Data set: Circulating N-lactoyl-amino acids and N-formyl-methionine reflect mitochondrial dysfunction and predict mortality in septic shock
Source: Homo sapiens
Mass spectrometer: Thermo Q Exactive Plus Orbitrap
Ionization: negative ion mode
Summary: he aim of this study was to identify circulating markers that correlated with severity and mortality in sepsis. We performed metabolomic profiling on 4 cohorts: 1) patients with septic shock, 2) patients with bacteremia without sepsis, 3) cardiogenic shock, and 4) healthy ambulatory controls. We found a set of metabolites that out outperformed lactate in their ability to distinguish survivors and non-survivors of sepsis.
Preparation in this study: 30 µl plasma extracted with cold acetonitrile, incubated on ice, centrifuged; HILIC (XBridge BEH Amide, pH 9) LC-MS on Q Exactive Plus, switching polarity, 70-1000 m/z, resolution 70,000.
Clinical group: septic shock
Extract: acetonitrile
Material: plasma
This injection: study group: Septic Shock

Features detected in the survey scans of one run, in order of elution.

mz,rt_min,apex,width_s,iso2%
162.839,4.25,6.6e4,7,-
113.061,4.25,5.2e4,8,-
134.047,4.25,4.5e4,31,-
233.078,4.27,7.2e5,5,-
143.046,4.27,4.8e5,6,-
296.074,4.27,2.6e5,7,-
172.958,4.27,2.5e5,6,-
182.049,4.27,1.7e5,6,-
115.051,4.27,6.4e4,7,-
125.036,4.27,5.4e4,20,-
302.053,4.27,5.0e4,20,-
103.015,4.29,6.4e5,5,-
91.051,4.29,4.6e5,6,-
166.984,4.29,1.4e5,11,-
280.097,4.29,8.0e4,5,-
171.139,4.29,5.0e4,43,-
281.036,4.29,4.9e4,5,-
171.066,4.29,3.4e4,14,-
487.132,4.31,9.3e5,5,-
306.058,4.31,7.7e5,7,-
265.044,4.31,7.3e5,7,-
301.021,4.31,5.7e5,6,33
327.024,4.31,3.6e5,5,-
509.114,4.31,3.6e5,5,-
253.108,4.31,3.3e5,6,-
379.034,4.31,2.9e5,5,-
325.065,4.31,2.7e5,6,-
244.060,4.31,2.4e5,6,-
279.039,4.31,1.3e5,6,-
347.047,4.31,1.2e5,6,-
183.041,4.31,1.1e5,8,-
407.069,4.31,9.7e4,6,-
329.021,4.31,9.3e4,6,-
328.040,4.31,8.9e4,7,-
360.998,4.31,8.5e4,6,-
383.024,4.31,7.6e4,5,-
342.987,4.31,7.3e4,6,-
327.044,4.31,6.8e4,6,-
417.213,4.31,6.0e4,11,-
284.268,4.31,4.1e4,24,-
427.085,4.33,8.9e5,6,-
384.080,4.33,4.3e5,6,-
449.067,4.33,2.8e5,5,-
372.076,4.33,1.2e5,5,-
261.124,4.33,9.2e4,6,-
137.036,4.33,3.5e4,6,-
139.026,4.35,5.5e5,8,-
254.080,4.35,4.3e5,5,-
389.021,4.35,4.3e5,6,-
97.005,4.35,3.7e5,8,-
184.013,4.35,3.6e5,10,-
96.021,4.35,3.1e5,10,-
367.039,4.35,2.6e5,6,-
294.113,4.35,2.2e5,11,-
527.213,4.35,1.9e5,8,-
256.077,4.35,1.4e5,5,-
204.998,4.35,1.4e5,11,-
112.999,4.35,9.4e4,24,-
242.972,4.35,9.2e4,10,-
446.980,4.35,6.2e4,7,-
227.044,4.35,5.1e4,7,-
146.046,4.37,6.1e5,6,-
124.002,4.37,3.1e5,43,-
240.975,4.37,2.4e5,12,-
363.105,4.37,1.1e5,7,-
300.952,4.37,8.3e4,7,-
695.363,4.37,5.9e4,5,-
595.027,4.37,5.3e4,5,-
347.022,4.37,5.1e4,12,-
186.987,4.37,4.3e4,7,-
231.098,4.37,4.1e4,5,-
122.000,4.37,3.8e4,12,-
280.071,4.39,8.0e5,7,36
200.104,4.39,3.1e5,11,-
247.063,4.39,3.1e5,6,-
307.090,4.39,2.4e5,7,-
217.052,4.39,1.9e5,6,-
144.030,4.39,1.8e5,6,-
220.063,4.39,1.7e5,6,-
300.039,4.39,1.7e5,5,-
376.200,4.39,1.5e5,5,-
767.351,4.39,1.4e5,7,-
237.113,4.39,1.2e5,6,-
265.019,4.39,1.2e5,12,-
320.162,4.39,1.2e5,7,-
318.997,4.39,1.1e5,8,-
325.040,4.39,1.1e5,5,-
165.077,4.39,9.6e4,6,-
252.065,4.39,9.1e4,6,-
769.366,4.39,8.7e4,7,-
415.198,4.39,8.0e4,7,-
328.055,4.39,7.3e4,5,-
383.172,4.39,7.2e4,7,-
127.040,4.39,6.6e4,17,-
384.180,4.39,5.9e4,5,-
267.994,4.39,5.0e4,8,-
201.958,4.39,4.7e4,5,-
159.028,4.39,3.8e4,11,-
142.051,4.41,8.2e5,6,-
216.088,4.41,7.5e5,6,-
147.066,4.41,3.2e5,8,-
158.082,4.41,2.9e5,7,-
138.023,4.41,2.6e5,6,-
261.028,4.41,2.5e5,5,-
303.072,4.41,1.8e5,5,-
317.151,4.41,1.3e5,6,-
223.009,4.41,1.3e5,6,-
176.994,4.41,1.0e5,8,-
319.166,4.41,8.0e4,6,-
125.900,4.41,6.0e4,13,-
496.230,4.41,5.5e4,7,-
161.008,4.41,5.1e4,14,-
235.072,4.41,5.1e4,5,-
222.012,4.41,5.1e4,6,-
268.990,4.41,4.2e4,10,-
369.004,4.41,4.2e4,8,-
344.959,4.41,3.6e4,11,-
156.998,4.41,3.5e4,25,-
233.026,4.43,5.7e5,5,-
212.090,4.43,4.9e5,6,-
208.935,4.43,2.8e5,6,-
131.084,4.43,2.8e5,6,-
468.203,4.43,2.7e5,7,-
195.064,4.43,2.2e5,5,-
174.077,4.43,2.1e5,6,-
288.091,4.43,2.0e5,5,-
170.080,4.43,2.0e5,6,-
235.023,4.43,1.5e5,6,-
197.049,4.43,1.4e5,6,-
225.113,4.43,1.3e5,8,-
309.086,4.43,1.0e5,6,-
335.161,4.43,9.5e4,11,-
90.010,4.43,6.9e4,53,-
252.083,4.43,6.8e4,5,-
74.962,4.43,6.0e4,19,-
222.937,4.43,5.0e4,13,-
262.955,4.43,4.4e4,14,-
322.978,4.43,4.1e4,7,-
177.077,4.43,3.3e4,8,-
243.018,4.45,3.6e5,6,-
213.088,4.45,2.9e5,5,-
219.078,4.45,1.5e5,10,-
212.024,4.45,1.4e5,4,-
172.062,4.45,1.3e5,5,-
300.084,4.45,1.3e5,5,-
188.046,4.45,1.0e5,5,-
200.043,4.45,8.4e4,11,-
157.037,4.45,7.9e4,11,-
146.966,4.45,5.7e4,11,-
294.094,4.45,5.4e4,5,-
195.906,4.45,5.3e4,20,-
257.140,4.45,4.5e4,6,-
214.070,4.45,4.4e4,5,-
351.177,4.45,4.4e4,5,-
196.994,4.45,3.6e4,10,-
181.037,4.47,3.5e5,6,-
181.010,4.47,3.2e5,19,-
130.138,4.47,9.7e4,8,-
155.057,4.47,9.0e4,5,-
336.061,4.47,8.3e4,5,-
146.082,4.47,6.2e4,8,-
481.208,4.47,5.2e4,17,-
253.119,4.47,3.4e4,5,-
98.025,4.49,5.6e5,16,-
74.025,4.49,5.2e5,8,-
381.152,4.49,4.1e5,5,-
152.996,4.49,2.7e5,5,-
322.177,4.49,2.0e5,6,-
227.129,4.49,1.9e5,11,-
218.020,4.49,1.4e5,5,-
182.044,4.49,1.3e5,5,-
204.971,4.49,1.3e5,16,-
263.012,4.49,7.3e4,18,-
328.984,4.49,6.5e4,14,-
286.974,4.49,5.4e4,12,-
220.029,4.49,4.1e4,7,-
280.104,4.49,3.7e4,6,-
189.067,4.49,3.7e4,11,-
282.005,4.51,6.0e5,10,-
283.078,4.51,4.4e5,8,-
311.116,4.51,4.3e5,5,-
211.082,4.51,4.1e5,7,-
233.057,4.51,3.4e5,6,-
102.056,4.51,2.5e5,6,-
246.981,4.51,1.6e5,17,-
310.119,4.51,1.2e5,5,-
252.089,4.51,1.1e5,5,-
118.970,4.51,1.0e5,19,-
309.100,4.51,9.9e4,7,-
249.079,4.51,9.5e4,6,-
262.019,4.51,8.6e4,8,-
236.971,4.51,8.4e4,45,-
321.998,4.51,7.1e4,7,-
304.044,4.51,7.1e4,8,-
194.067,4.51,7.0e4,6,-
297.979,4.51,6.5e4,7,-
380.137,4.51,6.2e4,5,-
250.987,4.51,5.7e4,5,-
204.088,4.51,3.8e4,12,-
198.976,4.51,3.3e4,17,-
